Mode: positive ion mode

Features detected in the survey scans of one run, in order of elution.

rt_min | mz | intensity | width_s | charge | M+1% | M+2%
0.06 | 158.008 | 6.0e1 | 6 | - | - | -
0.16 | 186.960 | 4.6e1 | 10 | - | - | -
0.20 | 135.948 | 3.5e1 | 39 | - | - | -
0.28 | 182.972 | 2.9e1 | 6 | - | - | -
0.36 | 143.960 | 3.9e1 | 2 | - | - | -
0.55 | 142.963 | 3.2e1 | 8 | - | - | -
0.56 | 143.963 | 5.5e1 | 18 | - | - | -
0.58 | 186.961 | 3.9e1 | 7 | - | - | -
0.59 | 145.932 | 4.2e1 | 10 | - | - | -
0.59 | 118.946 | 4.2e1 | 4 | - | - | -
0.63 | 186.957 | 3.2e1 | 3 | - | - | -
0.67 | 117.936 | 4.3e1 | 22 | - | - | -
0.69 | 112.114 | 3.9e1 | 5 | - | - | -
0.70 | 105.004 | 5.2e1 | 4 | - | - | -
0.70 | 231.917 | 4.1e1 | 3 | - | - | -
0.70 | 129.141 | 3.7e1 | 6 | - | - | -
0.71 | 202.975 | 9.7e1 | 4 | - | - | -
0.71 | 263.937 | 8.9e1 | 3 | - | - | -
0.71 | 123.043 | 8.0e1 | 4 | - | - | -
0.71 | 100.026 | 7.2e1 | 4 | - | - | -
0.71 | 410.926 | 4.9e1 | 3 | - | - | -
0.71 | 411.923 | 4.5e1 | 3 | - | - | -
0.71 | 151.953 | 3.9e1 | 3 | - | - | -
0.71 | 130.019 | 3.8e1 | 4 | - | - | -
0.71 | 428.899 | 3.2e1 | 3 | - | - | -
0.72 | 125.988 | 9.9e1 | 4 | - | - | -
0.72 | 224.995 | 9.9e1 | 3 | - | - | -
0.72 | 149.956 | 8.7e1 | 4 | - | - | -
0.72 | 268.952 | 7.1e1 | 4 | - | - | -
0.72 | 413.881 | 6.8e1 | 3 | - | - | -
0.72 | 184.966 | 6.2e1 | 2 | - | - | -
0.72 | 426.898 | 5.9e1 | 3 | - | - | -
0.72 | 382.927 | 5.7e1 | 2 | - | - | -
0.72 | 133.002 | 4.9e1 | 5 | 1 | 12 | -
0.72 | 270.949 | 4.7e1 | 3 | - | - | -
0.72 | 255.943 | 4.6e1 | 3 | - | - | -
0.72 | 153.952 | 4.0e1 | 4 | - | - | -
0.72 | 526.905 | 3.7e1 | 3 | - | - | -
0.72 | 110.269 | 3.6e1 | 3 | - | - | -
0.72 | 105.966 | 3.5e1 | 4 | - | - | -
0.73 | 641.885 | 4.2e1 | 3 | - | - | -
0.73 | 296.948 | 3.4e1 | 3 | - | - | -
0.74 | 141.962 | 8.5e1 | 2 | - | - | -
0.77 | 209.012 | 1.1e2 | 2 | - | - | -
0.77 | 376.934 | 9.1e1 | 2 | - | - | -
0.84 | 341.822 | 8.3e1 | 2 | - | - | -
0.84 | 133.062 | 7.9e1 | 3 | - | - | -
0.84 | 106.053 | 5.1e1 | 3 | - | - | -
0.85 | 104.359 | 7.6e1 | 2 | - | - | -
0.85 | 120.068 | 4.2e1 | 3 | - | - | -
0.86 | 102.056 | 8.0e1 | 3 | - | - | -
0.87 | 159.079 | 1.0e2 | 4 | - | - | -
0.87 | 214.062 | 8.5e1 | 3 | - | - | -
0.88 | 219.027 | 8.1e1 | 7 | - | - | -
0.89 | 455.119 | 1.1e2 | 3 | - | - | -
0.89 | 605.027 | 5.5e1 | 4 | - | - | -
0.91 | 302.031 | 9.7e1 | 2 | - | - | -
0.91 | 246.063 | 7.2e1 | 4 | - | - | -
0.91 | 191.106 | 6.0e1 | 3 | - | - | -
0.91 | 203.151 | 2.9e1 | 4 | - | - | -
0.92 | 482.039 | 9.4e1 | 3 | - | - | -
0.92 | 117.074 | 8.1e1 | 3 | - | - | -
0.92 | 740.167 | 3.1e1 | 4 | - | - | -
0.93 | 1201.252 | 1.0e2 | 2 | - | - | -
0.93 | 482.107 | 9.5e1 | 3 | - | - | -
0.93 | 343.127 | 8.8e1 | 2 | - | - | -
0.93 | 476.166 | 8.1e1 | 3 | - | - | -
0.93 | 836.144 | 6.0e1 | 3 | - | - | -
0.93 | 106.052 | 5.3e1 | 5 | - | - | -
0.93 | 225.020 | 5.1e1 | 2 | - | - | -
0.93 | 418.159 | 3.3e1 | 2 | - | - | -
0.93 | 953.234 | 3.3e1 | 3 | - | - | -
0.93 | 174.041 | 3.3e1 | 4 | - | - | -
0.94 | 189.041 | 8.3e1 | 5 | - | - | -
0.94 | 249.039 | 7.4e1 | 3 | - | - | -
0.94 | 157.014 | 7.2e1 | 5 | - | - | -
0.94 | 141.020 | 7.1e1 | 3 | - | - | -
0.94 | 129.020 | 6.2e1 | 3 | - | - | -
0.94 | 348.071 | 5.7e1 | 2 | - | - | -
0.94 | 115.041 | 5.6e1 | 6 | - | - | -
0.94 | 405.018 | 4.4e1 | 10 | - | - | -
0.94 | 428.035 | 3.9e1 | 3 | - | - | -
0.94 | 123.059 | 2.8e1 | 2 | - | - | -
0.95 | 495.026 | 1.1e2 | 4 | - | - | -
0.95 | 397.053 | 6.5e1 | 3 | - | - | -
0.95 | 275.995 | 4.4e1 | 2 | - | - | -
0.96 | 702.078 | 4.9e1 | 5 | - | - | -
0.96 | 482.022 | 3.4e1 | 4 | - | - | -
0.96 | 531.074 | 2.9e1 | 3 | - | - | -
0.97 | 230.994 | 6.4e1 | 6 | - | - | -
0.97 | 212.851 | 3.1e1 | 3 | - | - | -
0.98 | 277.030 | 1.1e2 | 4 | - | - | -
1.00 | 118.088 | 7.0e1 | 8 | - | - | -
1.02 | 172.980 | 2.8e1 | 9 | - | - | -
1.06 | 141.962 | 9.8e1 | 7 | - | - | -
1.07 | 147.077 | 3.9e1 | 7 | - | - | -
1.07 | 277.030 | 6.7e1 | 8 | - | - | -
1.07 | 193.931 | 4.1e1 | 6 | - | - | -
1.08 | 435.960 | 4.6e1 | 11 | - | - | -
1.09 | 318.047 | 7.2e1 | 7 | - | - | -
